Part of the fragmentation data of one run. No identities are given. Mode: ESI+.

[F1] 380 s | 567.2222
125.1019 , 10; 133.0840 , 18; 173.1033 , 10; 233.0713 , 11; 247.2078 , 10; 347.1074 , 27; 445.1834 , 16; 550.3950 , 11; 565.3188 , 10; 567.2186 , 100

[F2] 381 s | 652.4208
89.0607 , 12; 139.0722 , 19; 151.1482 , 18; 184.0735 , 100; 213.0845 , 12; 635.4532 , 12; 638.4045 , 23; 649.4438 , 36; 650.4297 , 16; 652.4188 , 52

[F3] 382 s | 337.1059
87.0448 , 19; 121.1033 , 24; 123.0815 , 20; 123.1191 , 26; 157.1070 , 22; 161.1211 , 22; 183.1676 , 26; 245.2019 , 21; 319.2600 , 24; 337.1058 , 100

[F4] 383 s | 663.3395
87.0730 , 8; 155.0971 , 10; 173.1309 , 8; 419.2947 , 8; 469.3244 , 10; 543.3905 , 25; 563.4045 , 11; 661.3943 , 16; 661.4540 , 20; 663.3397 , 100

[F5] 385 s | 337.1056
139.0798 , 32; 151.0950 , 20; 151.1195 , 24; 201.1676 , 31; 207.0597 , 25; 222.1518 , 23; 235.1168 , 21; 263.1341 , 32; 317.2491 , 20; 337.1098 , 100

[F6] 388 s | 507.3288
93.0722 , 9; 113.1341 , 9; 133.0820 , 15; 217.1482 , 12; 327.2146 , 9; 381.1902 , 13; 487.3446 , 12; 493.3484 , 14; 505.3028 , 12; 507.3293 , 100

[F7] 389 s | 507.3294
111.0804 , 13; 133.0844 , 12; 155.0884 , 11; 213.1639 , 11; 230.1118 , 11; 248.1722 , 16; 429.3210 , 22; 504.3305 , 21; 505.3120 , 12; 507.3283 , 100

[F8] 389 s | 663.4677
95.0916 , 8; 167.1052 , 8; 175.1282 , 7; 177.1130 , 7; 184.0733 , 81; 212.1591 , 7; 365.1349 , 8; 607.4191 , 8; 661.4377 , 11; 663.4633 , 100

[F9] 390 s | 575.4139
149.0582 , 9; 163.0724 , 12; 188.1051 , 6; 221.1147 , 6; 245.1387 , 7; 267.1620 , 7; 336.1616 , 7; 403.2592 , 6; 573.3943 , 11; 575.4124 , 100

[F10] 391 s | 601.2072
89.0601 , 7; 133.0842 , 8; 147.1178 , 5; 223.1353 , 9; 233.0816 , 19; 381.0923 , 32; 382.1010 , 10; 479.1652 , 11; 599.4299 , 6; 601.2042 , 100

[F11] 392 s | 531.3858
113.1261 , 5; 157.0969 , 5; 177.1147 , 5; 213.1328 , 5; 217.0934 , 4; 231.2092 , 5; 353.2357 , 4; 389.1335 , 5; 529.3585 , 11; 531.3845 , 100

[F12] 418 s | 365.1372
103.0719 , 31; 122.0889 , 27; 253.0907 , 26; 322.1476 , 29; 331.2360 , 30; 339.1905 , 31; 340.1827 , 27; 348.1739 , 26; 349.2821 , 25; 365.1334 , 100

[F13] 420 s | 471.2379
79.0543 , 7; 142.9340 , 7; 157.0167 , 7; 185.1182 , 15; 231.1257 , 9; 261.1118 , 8; 345.2743 , 8; 436.3110 , 8; 469.3113 , 20; 471.2350 , 100

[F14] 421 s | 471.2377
93.0608 , 11; 126.9890 , 12; 205.1948 , 14; 254.1372 , 18; 327.1890 , 12; 391.3434 , 20; 392.3247 , 12; 454.3172 , 11; 469.3625 , 11; 471.2353 , 100

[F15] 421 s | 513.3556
83.0775 , 22; 177.1078 , 28; 249.1396 , 34; 397.2712 , 22; 455.3048 , 20; 495.3684 , 23; 499.3344 , 20; 507.3542 , 20; 511.3433 , 34; 513.3519 , 100

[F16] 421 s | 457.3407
107.0913 , 15; 109.0984 , 16; 143.1077 , 14; 149.1279 , 17; 201.1630 , 18; 209.1850 , 18; 271.1367 , 23; 313.2665 , 16; 445.7455 , 16; 457.3474 , 100

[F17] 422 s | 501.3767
99.0403 , 11; 101.0481 , 11; 115.1086 , 14; 191.1713 , 12; 203.1066 , 11; 211.1343 , 14; 314.2688 , 14; 457.3494 , 12; 499.3782 , 11; 501.3751 , 100

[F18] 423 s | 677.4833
134.0944 , 6; 169.1196 , 6; 189.1611 , 6; 303.2049 , 6; 311.2663 , 6; 359.2528 , 6; 675.4385 , 8; 675.5322 , 6; 675.6235 , 6; 677.4787 , 100

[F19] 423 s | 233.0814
109.1019 , 65; 171.9856 , 71; 177.0842 , 55; 187.9961 , 100

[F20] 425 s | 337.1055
95.0856 , 19; 101.0606 , 24; 277.2121 , 21; 292.2690 , 15; 317.2533 , 17; 319.2356 , 18; 331.2124 , 15; 335.1856 , 16; 335.2403 , 18; 337.1049 , 100

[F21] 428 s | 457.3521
89.0620 , 6; 102.0697 , 8; 105.0712 , 7; 133.0850 , 14; 166.1006 , 5; 195.1292 , 6; 217.0990 , 6; 314.2584 , 7; 419.1989 , 6; 457.3503 , 100

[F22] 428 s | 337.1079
159.0773 , 11; 176.0603 , 11; 251.0992 , 17; 276.8764 , 11; 283.1664 , 11; 302.2315 , 12; 319.2274 , 11; 321.2659 , 10; 335.1783 , 21; 337.1065 , 100

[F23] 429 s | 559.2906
159.0798 , 9; 231.1151 , 8; 282.2873 , 7; 439.3337 , 8; 439.3416 , 7; 479.3395 , 13; 479.3910 , 10; 539.3008 , 7; 557.3657 , 10; 559.2900 , 100

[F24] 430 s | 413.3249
95.0833 , 19; 97.1077 , 16; 159.1175 , 18; 183.0649 , 23; 241.9907 , 17; 367.7158 , 18; 381.3041 , 18; 405.2779 , 18; 411.3077 , 55; 413.3199 , 100

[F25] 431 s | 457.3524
103.0764 , 9; 123.1148 , 9; 187.1519 , 11; 205.1187 , 8; 210.1144 , 10; 261.1032 , 9; 293.1988 , 8; 439.2961 , 12; 445.7685 , 11; 457.3501 , 100

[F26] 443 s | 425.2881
95.0866 , 17; 111.0496 , 10; 139.0754 , 12; 161.1290 , 10; 163.1475 , 11; 197.0820 , 13; 279.1519 , 12; 371.1468 , 12; 423.3180 , 11; 425.2873 , 100

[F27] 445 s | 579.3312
133.0798 , 25; 146.0392 , 23; 180.9874 , 45; 244.9909 , 33; 262.9951 , 74; 267.1587 , 25; 325.2598 , 28; 449.1936 , 36; 577.4129 , 34; 579.3296 , 100

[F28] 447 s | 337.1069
87.0372 , 13; 93.0591 , 13; 173.1577 , 9; 174.9942 , 8; 235.2019 , 9; 243.9245 , 8; 279.1242 , 8; 317.2449 , 9; 335.1785 , 11; 337.1059 , 100

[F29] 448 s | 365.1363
189.0132 , 29; 203.0329 , 21; 217.0314 , 20; 223.0963 , 16; 243.0948 , 15; 255.2150 , 34; 343.1748 , 19; 348.3220 , 22; 349.3310 , 17; 365.1336 , 100

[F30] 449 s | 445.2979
97.1018 , 18; 113.1302 , 23; 133.0894 , 37; 229.1455 , 22; 231.0698 , 18; 275.2651 , 18; 362.3285 , 20; 393.3599 , 19; 426.3854 , 17; 445.2935 , 100

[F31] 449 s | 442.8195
97.1029 , 48; 133.0854 , 100; 135.1204 , 44; 151.0966 , 70; 251.2034 , 44; 329.1632 , 44; 361.3299 , 69; 426.3731 , 44; 432.3109 , 57; 437.2389 , 71

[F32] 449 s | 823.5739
171.0990 , 1; 175.0893 , 2; 221.1377 , 1; 230.1988 , 1; 365.3103 , 1; 441.2325 , 1; 501.2243 , 1; 819.6271 , 6; 820.6213 , 4; 823.5748 , 100

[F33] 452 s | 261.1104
155.9783 , 16; 189.0054 , 14; 225.1498 , 19; 243.9375 , 16; 244.1273 , 11; 261.1134 , 100

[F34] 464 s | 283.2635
85.1047 , 75; 91.0566 , 74; 93.9429 , 64; 121.0986 , 70; 143.1007 , 74; 181.0709 , 64; 181.1567 , 100; 247.2449 , 87; 265.2269 , 70; 265.2550 , 92

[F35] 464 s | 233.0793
189.0022 , 26; 197.0588 , 21; 208.0060 , 24; 233.0777 , 100

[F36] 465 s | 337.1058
109.1039 , 7; 171.9751 , 6; 175.1312 , 6; 185.1291 , 6; 255.1481 , 11; 307.2511 , 6; 319.0599 , 7; 335.1404 , 7; 335.1987 , 5; 337.1034 , 100

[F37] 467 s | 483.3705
95.0890 , 22; 99.1136 , 15; 125.0966 , 15; 133.0839 , 19; 189.1140 , 20; 199.0233 , 15; 254.9223 , 17; 481.3716 , 36; 481.8464 , 16; 483.3686 , 100

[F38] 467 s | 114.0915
76.6733 , 5; 114.0914 , 100

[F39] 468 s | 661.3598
195.0566 , 5; 265.1152 , 5; 305.1785 , 5; 348.2038 , 5; 493.3425 , 5; 541.4026 , 17; 542.4080 , 6; 581.4137 , 5; 581.4616 , 6; 661.3553 , 100

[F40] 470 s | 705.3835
125.0979 , 6; 422.0540 , 8; 489.1310 , 7; 585.4352 , 14; 586.4358 , 7; 602.2852 , 7; 675.4068 , 6; 675.4612 , 9; 703.4631 , 9; 705.3829 , 100

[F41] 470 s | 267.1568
125.1135 , 21; 161.1310 , 19; 199.0545 , 15; 207.1483 , 16; 214.9828 , 24; 239.2324 , 20; 249.1576 , 19; 251.1718 , 22; 267.1548 , 100

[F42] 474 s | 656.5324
97.1001 , 22; 175.1389 , 26; 177.1123 , 23; 178.1145 , 30; 264.9984 , 21; 277.1057 , 23; 389.2714 , 22; 407.3060 , 25; 639.5037 , 32; 656.5267 , 100

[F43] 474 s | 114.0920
99.3222 , 15; 114.0918 , 100

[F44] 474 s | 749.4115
133.0889 , 10; 397.2408 , 9; 419.2528 , 8; 562.2108 , 8; 629.4575 , 31; 630.4656 , 12; 633.5251 , 8; 647.5212 , 10; 747.5422 , 10; 749.4099 , 100

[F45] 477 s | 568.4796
239.1464 , 24; 257.0290 , 22; 269.2849 , 22; 297.1743 , 21; 414.2642 , 22; 537.3795 , 22; 551.4416 , 31; 551.4825 , 27; 552.4282 , 24; 568.4759 , 100

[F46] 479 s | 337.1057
133.0978 , 10; 178.9683 , 6; 186.9819 , 6; 213.1210 , 7; 221.2235 , 8; 222.2228 , 9; 319.1670 , 4; 335.1966 , 11; 335.3085 , 7; 337.1057 , 100

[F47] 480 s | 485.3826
117.0927 , 14; 118.1129 , 9; 261.1058 , 10; 275.1230 , 10; 309.8015 , 11; 349.4205 , 9; 426.7801 , 10; 444.3853 , 9; 453.3501 , 9; 485.3798 , 100

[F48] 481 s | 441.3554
187.2245 , 14; 204.1897 , 9; 205.1983 , 9; 261.1157 , 24; 312.0632 , 8; 388.1716 , 9; 403.2284 , 14; 404.2688 , 9; 438.5082 , 9; 441.3552 , 100

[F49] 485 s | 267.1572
97.0998 , 16; 154.1206 , 12; 249.1369 , 12; 267.1570 , 100

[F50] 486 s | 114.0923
102.0092 , 35; 114.0927 , 100

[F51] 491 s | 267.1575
81.0716 , 14; 94.0840 , 3; 115.1130 , 15; 222.1903 , 13; 249.1560 , 16; 250.8816 , 13; 267.1563 , 100

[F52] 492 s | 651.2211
175.1340 , 44; 212.1046 , 17; 291.1965 , 17; 337.1041 , 100; 337.2039 , 19; 337.2330 , 19; 338.1119 , 19; 377.1933 , 17; 462.2862 , 19; 648.4919 , 18

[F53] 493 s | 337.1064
116.1151 , 7; 205.1981 , 10; 260.1959 , 4; 277.1151 , 3; 289.1407 , 3; 308.1142 , 8; 335.1544 , 8; 337.1038 , 100

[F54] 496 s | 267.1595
110.0673 , 22; 185.1187 , 23; 227.9656 , 24; 245.8728 , 25; 249.1594 , 36; 250.1821 , 7; 265.1344 , 30; 267.1573 , 100

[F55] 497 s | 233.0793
210.8887 , 8; 233.0809 , 100

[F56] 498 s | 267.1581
111.0579 , 19; 141.1614 , 17; 223.1624 , 19; 231.1626 , 10; 242.9682 , 7; 249.1156 , 17; 250.1098 , 12; 267.1563 , 100

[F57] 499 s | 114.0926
87.0282 , 25; 114.0932 , 100

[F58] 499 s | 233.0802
145.1045 , 13; 175.0870 , 15; 233.0789 , 100

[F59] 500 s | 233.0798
115.4767 , 13; 233.0774 , 100

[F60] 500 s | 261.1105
216.1058 , 18; 220.1411 , 12; 226.9535 , 20; 238.9248 , 21; 244.8840 , 13; 261.1113 , 100

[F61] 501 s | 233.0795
120.0645 , 12; 177.1005 , 9; 233.0789 , 100

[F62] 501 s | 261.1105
98.9613 , 83; 137.0557 , 75; 189.0218 , 67; 189.1122 , 100; 259.2783 , 39

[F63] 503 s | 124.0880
83.0598 , 13; 124.0872 , 100

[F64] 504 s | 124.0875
123.0924 , 26; 124.0883 , 100; 124.1643 , 7

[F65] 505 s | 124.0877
80.2901 , 16; 124.0877 , 100

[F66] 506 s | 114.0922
102.5091 , 24; 114.0932 , 100

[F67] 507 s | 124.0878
83.0106 , 9; 124.0871 , 100

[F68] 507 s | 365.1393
98.9830 , 100; 140.0679 , 82; 151.1023 , 97; 159.0272 , 63; 195.1043 , 61; 199.0996 , 58; 217.8863 , 58; 227.1603 , 68; 239.1247 , 74; 347.2020 , 89

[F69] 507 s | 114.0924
102.5069 , 10; 114.0917 , 100

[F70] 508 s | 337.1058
195.1795 , 8; 197.0731 , 7; 212.0468 , 9; 233.9060 , 11; 319.1965 , 11; 320.1428 , 4; 321.3233 , 19; 335.1483 , 8; 335.1912 , 12; 337.1045 , 100

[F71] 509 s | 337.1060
149.1278 , 10; 199.0792 , 10; 205.1890 , 8; 219.1337 , 10; 251.2626 , 11; 282.2872 , 10; 304.2976 , 7; 321.1937 , 9; 331.7941 , 12; 337.1046 , 100

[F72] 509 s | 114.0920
114.0619 , 15; 114.0914 , 100

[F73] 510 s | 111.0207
100.0078 , 100

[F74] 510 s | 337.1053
103.0781 , 11; 111.0827 , 7; 115.1064 , 11; 137.0601 , 10; 231.1906 , 8; 335.1805 , 8; 337.1024 , 100

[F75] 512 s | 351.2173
166.0926 , 23; 349.1680 , 19; 349.2038 , 21; 351.2124 , 100

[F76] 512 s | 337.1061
239.2502 , 12; 259.8549 , 12; 276.8691 , 15; 279.9327 , 6; 321.1581 , 7; 335.0634 , 7; 335.1786 , 25; 337.1044 , 100

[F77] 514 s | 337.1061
87.0408 , 12; 101.0560 , 6; 225.1411 , 9; 254.2514 , 6; 267.2680 , 9; 302.0576 , 6; 315.0277 , 7; 334.9831 , 6; 335.1873 , 5; 337.1031 , 100

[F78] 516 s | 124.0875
83.0541 , 6; 124.0874 , 100

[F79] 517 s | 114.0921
114.0914 , 100

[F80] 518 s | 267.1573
105.0590 , 12; 123.1168 , 14; 173.1500 , 14; 197.0927 , 20; 249.1498 , 12; 263.2696 , 12; 267.1554 , 100

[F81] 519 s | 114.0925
93.5611 , 13; 114.0916 , 100

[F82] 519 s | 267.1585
99.0384 , 28; 224.1088 , 17; 250.1564 , 36; 265.1371 , 23; 267.1555 , 100

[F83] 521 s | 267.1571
99.0442 , 14; 119.0908 , 22; 121.1578 , 19; 193.1616 , 11; 226.2633 , 18; 231.1300 , 17; 249.1463 , 16; 267.1549 , 100

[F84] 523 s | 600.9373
81.0318 , 37; 115.1120 , 87; 117.0908 , 100; 118.0938 , 52; 173.1540 , 83; 174.1561 , 37; 175.1328 , 63; 233.1735 , 56; 249.2103 , 49; 251.1874 , 43

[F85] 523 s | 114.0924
113.0714 , 14; 114.0710 , 13; 114.0921 , 100; 114.1412 , 12

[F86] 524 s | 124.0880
77.9151 , 3; 124.0874 , 100

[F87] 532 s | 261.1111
143.1103 , 12; 179.1387 , 11; 192.1418 , 13; 222.0594 , 16; 238.8780 , 13; 243.1289 , 11; 255.9122 , 12; 256.9869 , 13; 259.2778 , 10; 261.1088 , 100

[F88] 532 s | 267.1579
249.1359 , 15; 267.1572 , 100

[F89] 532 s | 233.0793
109.0291 , 26; 121.1031 , 21; 175.0680 , 19; 233.0781 , 100

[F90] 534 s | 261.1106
207.1367 , 16; 217.8243 , 14; 227.1600 , 16; 242.1363 , 18; 243.1569 , 15; 261.1083 , 100

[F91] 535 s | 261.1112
136.0807 , 10; 137.1164 , 11; 209.9008 , 8; 216.8794 , 7; 227.1636 , 11; 243.1482 , 13; 259.2753 , 9; 261.1097 , 100

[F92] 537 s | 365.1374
98.9854 , 14; 167.1399 , 12; 208.9128 , 7; 247.0146 , 6; 267.1624 , 9; 305.1340 , 8; 344.0820 , 7; 347.3145 , 12; 363.2099 , 15; 365.1367 , 100

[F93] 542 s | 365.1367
89.0687 , 22; 98.9836 , 20; 149.0969 , 16; 158.1046 , 16; 279.1582 , 13; 319.1926 , 14; 325.2050 , 13; 350.2333 , 16; 363.1861 , 19; 365.1371 , 100

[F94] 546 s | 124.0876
123.0918 , 13; 123.9670 , 7; 124.0394 , 7; 124.0874 , 100

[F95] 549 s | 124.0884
123.0909 , 11; 123.8809 , 4; 124.0006 , 7; 124.0877 , 100; 124.1196 , 5; 124.1581 , 7

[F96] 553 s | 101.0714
100.0721 , 24; 101.0719 , 100; 101.1167 , 22

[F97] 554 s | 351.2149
115.1176 , 18; 173.1165 , 19; 229.2096 , 15; 250.2961 , 15; 332.9218 , 5; 334.2639 , 21; 349.2034 , 27; 351.2157 , 100

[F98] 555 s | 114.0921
101.5098 , 19; 114.0927 , 100

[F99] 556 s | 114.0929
114.0914 , 100; 114.1209 , 10; 114.3372 , 7

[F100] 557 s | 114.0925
114.0284 , 20; 114.0915 , 100

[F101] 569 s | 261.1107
121.8452 , 5; 151.0338 , 18; 241.0905 , 17; 243.1511 , 20; 259.0956 , 17; 259.1533 , 15; 261.1106 , 100

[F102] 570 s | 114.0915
114.0893 , 100; 114.1280 , 29

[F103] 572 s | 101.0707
100.1116 , 15; 101.0043 , 17; 101.0712 , 100

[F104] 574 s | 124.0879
123.0951 , 10; 123.9601 , 5; 124.0377 , 3; 124.0873 , 100; 124.1509 , 2

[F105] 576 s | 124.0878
123.0726 , 4; 123.0903 , 12; 123.9712 , 4; 124.0870 , 100; 124.1256 , 2

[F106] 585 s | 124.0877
82.9418 , 9; 124.0864 , 100

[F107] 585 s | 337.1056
144.0412 , 4; 151.1073 , 3; 239.0171 , 3; 242.8501 , 3; 267.1535 , 3; 270.9377 , 3; 319.2813 , 3; 335.1632 , 6; 335.2032 , 4; 337.1053 , 100

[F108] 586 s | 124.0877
123.0930 , 12; 124.0378 , 7; 124.0878 , 100

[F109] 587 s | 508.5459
183.0571 , 19; 183.1703 , 16; 201.1648 , 16; 256.2680 , 17; 268.1750 , 18; 284.2956 , 21; 381.7833 , 17; 399.8088 , 17; 506.5670 , 17; 508.5456 , 100

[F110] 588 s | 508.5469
142.9378 , 21; 191.1057 , 15; 254.2462 , 18; 258.2885 , 23; 261.1159 , 16; 267.2203 , 19; 285.3057 , 15; 297.2499 , 23; 361.8098 , 19; 508.5413 , 100

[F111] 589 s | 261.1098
90.9790 , 15; 109.9880 , 15; 139.0376 , 13; 173.1266 , 17; 183.0976 , 12; 205.0416 , 13; 227.1575 , 11; 243.1637 , 13; 259.1245 , 10; 261.1097 , 100

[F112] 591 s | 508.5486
142.9383 , 24; 191.8994 , 18; 222.8708 , 12; 256.2745 , 18; 267.1585 , 17; 299.8617 , 14; 363.7823 , 18; 366.1335 , 14; 505.2816 , 15; 508.5483 , 100

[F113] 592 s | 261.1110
143.1107 , 10; 203.0447 , 10; 215.9010 , 6; 218.1277 , 11; 225.1451 , 12; 227.1651 , 13; 243.1606 , 17; 261.1096 , 100

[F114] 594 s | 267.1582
80.9480 , 8; 129.0762 , 9; 169.1227 , 9; 171.1983 , 12; 226.2431 , 10; 228.0980 , 11; 231.0974 , 7; 250.1444 , 10; 265.1864 , 9; 267.1575 , 100

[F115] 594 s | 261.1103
147.1338 , 15; 184.8832 , 14; 203.0759 , 14; 203.1128 , 17; 217.0379 , 8; 261.1107 , 100

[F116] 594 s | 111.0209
98.4015 , 100; 108.5247 , 57

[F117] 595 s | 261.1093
90.9809 , 21; 104.9939 , 30; 149.0993 , 23; 151.1269 , 27; 261.1103 , 100

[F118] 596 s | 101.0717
80.3685 , 6; 101.0712 , 100

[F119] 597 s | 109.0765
93.6519 , 59; 99.7693 , 78; 109.0759 , 100

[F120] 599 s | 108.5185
89.9373 , 51; 89.9637 , 38; 92.9460 , 38; 93.9529 , 40; 98.0129 , 100; 99.0089 , 63; 100.0113 , 51; 100.9564 , 44; 106.0138 , 63; 107.0093 , 43

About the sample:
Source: Homo sapiens
Acquired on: maXis
Clinical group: healthy
Method: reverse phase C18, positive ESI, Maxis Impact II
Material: skin swab, chest
Time: Week 11
Title: Lululemon clothes study
Accession: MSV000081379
